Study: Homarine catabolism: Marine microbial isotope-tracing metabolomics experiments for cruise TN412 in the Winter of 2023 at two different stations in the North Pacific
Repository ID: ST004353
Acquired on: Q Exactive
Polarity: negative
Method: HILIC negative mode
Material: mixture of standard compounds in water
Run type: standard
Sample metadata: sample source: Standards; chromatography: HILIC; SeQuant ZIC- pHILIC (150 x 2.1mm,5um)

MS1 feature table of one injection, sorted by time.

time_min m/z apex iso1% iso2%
5.96 187.062 2.4e5 - -
5.96 229.084 1.0e5 - -
5.96 73.016 8.6e4 - -
5.96 199.062 8.6e4 - -
5.96 152.082 8.3e4 - -
5.96 103.029 7.5e4 - -
5.96 148.070 7.2e4 - -
5.96 135.019 7.1e4 - -
5.96 179.093 7.0e4 - -
5.96 119.043 6.8e4 - -
5.96 142.050 6.6e4 - -
5.96 293.965 5.0e4 - -
5.96 97.051 4.9e4 - -
5.96 176.065 4.7e4 - -
5.97 172.051 7.6e4 - -
5.97 160.087 6.9e4 - -
5.99 132.019 8.6e4 - -
5.99 149.071 7.4e4 - -
5.99 135.970 7.3e4 - -
5.99 252.101 6.9e4 - -
5.99 92.013 5.9e4 - -
6.00 283.264 4.3e5 - -
6.00 184.007 7.6e4 - -
6.00 187.098 7.4e4 - -
6.00 228.932 7.4e4 - -
6.00 61.037 6.3e4 - -
6.02 61.027 7.9e4 - -
6.02 154.087 6.5e4 - -
6.03 138.019 5.7e4 - -
6.03 114.935 5.3e4 - -
6.05 61.036 7.6e4 - -
6.05 157.012 5.4e4 - -
6.06 134.046 1.6e5 - -
6.06 151.039 7.5e4 - -
6.08 187.999 3.1e5 - -
6.08 227.992 9.9e4 - -
6.09 168.013 3.7e5 - -
6.09 76.987 2.9e5 - -
6.11 79.956 8.6e4 - -
6.12 239.140 6.5e4 - -
